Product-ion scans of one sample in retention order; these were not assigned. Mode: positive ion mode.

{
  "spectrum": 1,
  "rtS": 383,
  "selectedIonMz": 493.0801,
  "mz_array": [294.0767, 355.9927, 357.0000, 358.0024, 358.9982, 360.0025, 372.9950, 374.9930, 388.0182, 389.0187, 390.0171, 447.0917, 448.0942, 449.0901, 450.0927, 473.9600, 491.0822, 493.0798],
  "intensity_array": [8, 7, 94, 22, 100, 20, 10, 12, 20, 5, 20, 56, 13, 57, 12, 4, 31, 38]
}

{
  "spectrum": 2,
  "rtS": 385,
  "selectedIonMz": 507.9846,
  "mz_array": [99.0560, 110.0717, 122.0716, 123.0741, 124.0511, 126.0666, 278.8848, 487.9760, 489.9726, 491.9705, 505.9875, 507.9898],
  "intensity_array": [4, 5, 100, 10, 7, 18, 4, 15, 24, 25, 8, 7]
}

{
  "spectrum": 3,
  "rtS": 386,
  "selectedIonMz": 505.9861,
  "mz_array": [110.0716, 122.0715, 123.0742, 124.0507, 126.0663, 138.0665, 404.9447, 485.9772, 487.9754, 489.9720, 491.9705, 503.9770, 505.9832],
  "intensity_array": [9, 100, 7, 11, 5, 5, 6, 7, 14, 17, 4, 4, 8]
}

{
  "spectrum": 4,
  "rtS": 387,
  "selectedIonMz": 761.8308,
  "mz_array": [276.8865, 278.8842, 280.8814, 292.8806, 294.8788, 296.8773, 319.8742, 350.9534, 396.9593, 420.9390, 422.9383, 424.9365, 447.9510, 449.9493, 451.9467, 743.8200, 759.8333, 761.8311],
  "intensity_array": [15, 30, 12, 19, 44, 15, 7, 8, 10, 19, 35, 14, 7, 19, 7, 6, 62, 100]
}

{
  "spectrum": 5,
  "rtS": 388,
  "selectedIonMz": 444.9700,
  "mz_array": [110.0716, 111.0747, 237.9625, 239.9607, 442.9719, 444.9700],
  "intensity_array": [100, 5, 6, 6, 13, 32]
}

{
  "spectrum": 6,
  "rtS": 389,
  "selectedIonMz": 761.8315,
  "mz_array": [110.0714, 276.8865, 278.8842, 280.8830, 292.8810, 294.8792, 296.8769, 319.8744, 350.9538, 396.9590, 420.9407, 422.9391, 424.9363, 447.9528, 449.9491, 451.9482, 759.8337, 761.8317],
  "intensity_array": [7, 13, 34, 15, 22, 48, 16, 8, 8, 11, 17, 31, 13, 10, 23, 7, 61, 100]
}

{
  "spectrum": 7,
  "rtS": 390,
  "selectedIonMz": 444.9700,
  "mz_array": [110.0716, 111.0744, 237.9630, 239.9606, 442.9720, 444.9699],
  "intensity_array": [100, 6, 6, 6, 13, 31]
}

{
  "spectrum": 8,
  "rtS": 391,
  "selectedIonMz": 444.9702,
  "mz_array": [110.0715, 111.0743, 237.9626, 239.9607, 442.9714, 444.9697],
  "intensity_array": [100, 5, 6, 6, 13, 31]
}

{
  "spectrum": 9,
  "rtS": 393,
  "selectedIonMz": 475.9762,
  "mz_array": [83.0610, 93.0453, 98.0717, 110.0721, 111.0744, 127.0981, 153.0772, 473.9777, 475.9773],
  "intensity_array": [6, 5, 15, 100, 21, 8, 7, 63, 65]
}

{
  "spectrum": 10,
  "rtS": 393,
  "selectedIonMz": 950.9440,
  "mz_array": [110.0715, 473.9778, 474.9809, 475.9758, 476.9786, 477.9740, 478.9766],
  "intensity_array": [41, 45, 9, 100, 16, 40, 6]
}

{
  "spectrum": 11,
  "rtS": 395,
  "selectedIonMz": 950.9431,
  "mz_array": [110.0715, 473.9779, 474.9808, 475.9760, 476.9786, 477.9742, 478.9767],
  "intensity_array": [43, 45, 9, 100, 17, 40, 6]
}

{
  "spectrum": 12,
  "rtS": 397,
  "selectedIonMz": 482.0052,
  "mz_array": [110.0717, 111.0744, 478.9764, 479.9825, 480.0052, 482.0052],
  "intensity_array": [83, 41, 100, 18, 22, 12]
}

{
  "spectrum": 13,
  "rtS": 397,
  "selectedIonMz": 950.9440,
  "mz_array": [110.0716, 473.9781, 474.9807, 475.9759, 476.9786, 477.9743, 478.9785],
  "intensity_array": [44, 48, 9, 100, 17, 43, 6]
}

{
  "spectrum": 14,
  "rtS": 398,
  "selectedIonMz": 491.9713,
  "mz_array": [96.0560, 97.0638, 98.0715, 109.0638, 110.0714, 111.0747, 122.0715, 124.0508, 124.0871, 125.0880, 127.0978, 141.1133, 153.0771, 167.0926, 278.8843, 489.9879, 491.9748],
  "intensity_array": [8, 5, 11, 5, 100, 5, 39, 27, 87, 5, 12, 8, 7, 8, 6, 51, 44]
}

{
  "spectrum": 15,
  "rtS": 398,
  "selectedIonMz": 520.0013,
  "mz_array": [122.0712, 123.0742, 485.9771, 487.9752, 489.9727, 520.0010],
  "intensity_array": [100, 7, 8, 17, 11, 5]
}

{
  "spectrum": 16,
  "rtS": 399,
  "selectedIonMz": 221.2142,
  "mz_array": [220.2057, 221.2136],
  "intensity_array": [10, 100]
}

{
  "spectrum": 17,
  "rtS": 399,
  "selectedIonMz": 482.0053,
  "mz_array": [98.0615, 110.0715, 111.0742, 478.9761, 480.0060, 482.0046],
  "intensity_array": [5, 86, 43, 100, 38, 22]
}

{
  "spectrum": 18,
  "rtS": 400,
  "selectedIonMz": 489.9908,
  "mz_array": [96.0560, 97.0636, 110.0714, 122.0713, 124.0507, 124.0869, 125.0898, 141.1134, 167.0926, 278.8837, 487.9922, 489.9904],
  "intensity_array": [20, 11, 26, 8, 4, 100, 8, 22, 20, 4, 40, 87]
}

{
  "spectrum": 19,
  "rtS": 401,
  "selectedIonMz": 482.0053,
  "mz_array": [98.0609, 110.0713, 111.0740, 122.0716, 278.8835, 478.9759, 480.0060, 482.0042],
  "intensity_array": [7, 100, 45, 4, 5, 99, 44, 24]
}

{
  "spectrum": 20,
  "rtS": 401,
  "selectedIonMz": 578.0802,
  "mz_array": [113.0711, 155.1178, 156.1211, 404.9443, 406.9430, 576.0811, 578.0792],
  "intensity_array": [48, 100, 9, 5, 9, 28, 60]
}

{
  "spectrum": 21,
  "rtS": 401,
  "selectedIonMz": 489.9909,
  "mz_array": [96.0559, 97.0635, 110.0714, 122.0713, 124.0507, 124.0870, 125.0899, 141.1134, 167.0926, 278.8836, 487.9927, 489.9907],
  "intensity_array": [21, 12, 25, 6, 5, 100, 8, 24, 22, 4, 43, 91]
}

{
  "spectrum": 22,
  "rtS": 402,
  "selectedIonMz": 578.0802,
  "mz_array": [113.0712, 155.1179, 156.1212, 406.9430, 408.9406, 576.0824, 578.0799],
  "intensity_array": [53, 100, 9, 9, 5, 31, 63]
}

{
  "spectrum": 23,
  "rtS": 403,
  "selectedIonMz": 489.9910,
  "mz_array": [96.0560, 97.0636, 110.0715, 122.0715, 124.0508, 124.0871, 125.0901, 141.1136, 167.0928, 487.9930, 489.9908],
  "intensity_array": [20, 11, 28, 9, 8, 100, 7, 22, 21, 39, 84]
}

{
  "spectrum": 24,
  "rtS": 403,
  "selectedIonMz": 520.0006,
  "mz_array": [122.0713, 123.0742, 124.0506, 485.9773, 487.9724, 489.9599, 520.0012],
  "intensity_array": [100, 6, 43, 8, 19, 15, 5]
}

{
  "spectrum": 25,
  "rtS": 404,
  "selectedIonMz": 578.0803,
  "mz_array": [113.0711, 155.1178, 156.1216, 198.9755, 200.9733, 406.9433, 408.9413, 576.0817, 578.0800],
  "intensity_array": [47, 100, 8, 5, 6, 10, 4, 30, 60]
}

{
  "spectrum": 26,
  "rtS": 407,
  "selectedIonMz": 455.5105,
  "mz_array": [96.0558, 124.0870, 125.0900, 141.1133, 167.0927, 237.9624, 238.9658, 239.9609, 294.8788, 316.8809, 317.8831, 318.8790],
  "intensity_array": [7, 100, 6, 27, 18, 56, 5, 13, 5, 55, 5, 31]
}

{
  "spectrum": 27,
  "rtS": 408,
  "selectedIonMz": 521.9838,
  "mz_array": [122.0713, 124.0506, 125.0534, 487.9615, 489.9553, 490.9584, 491.9524],
  "intensity_array": [36, 100, 6, 12, 25, 5, 12]
}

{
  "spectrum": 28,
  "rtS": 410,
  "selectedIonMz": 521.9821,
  "mz_array": [122.0714, 124.0506, 125.0533, 487.9594, 489.9552, 490.9583, 491.9529],
  "intensity_array": [20, 100, 6, 11, 24, 4, 12]
}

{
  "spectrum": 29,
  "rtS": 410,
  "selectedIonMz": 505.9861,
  "mz_array": [96.0560, 97.0631, 108.0559, 110.0715, 124.0870, 125.0832, 136.0869, 140.0819, 141.1136, 151.0615, 167.0927, 294.8791, 471.9629, 472.9759, 473.9604, 475.9590, 503.9880, 505.9861],
  "intensity_array": [22, 5, 5, 9, 76, 17, 16, 17, 19, 15, 26, 8, 5, 5, 11, 5, 46, 100]
}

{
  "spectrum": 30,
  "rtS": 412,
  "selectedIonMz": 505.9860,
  "mz_array": [96.0560, 97.0633, 108.0559, 110.0715, 124.0870, 125.0834, 136.0870, 140.0818, 141.1135, 151.0615, 167.0926, 278.8840, 292.8810, 294.8790, 296.8768, 473.9604, 503.9877, 505.9857],
  "intensity_array": [27, 7, 6, 13, 90, 17, 11, 17, 25, 14, 34, 5, 5, 11, 5, 8, 45, 100]
}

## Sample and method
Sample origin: Pseudoceratina (sponge)
Preparation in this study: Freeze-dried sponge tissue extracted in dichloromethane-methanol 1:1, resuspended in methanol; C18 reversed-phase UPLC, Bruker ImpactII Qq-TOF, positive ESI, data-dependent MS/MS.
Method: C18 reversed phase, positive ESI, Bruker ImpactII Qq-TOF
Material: frozen sponge tissue
Extract: dichloromethane-methanol (1:1)
Dataset: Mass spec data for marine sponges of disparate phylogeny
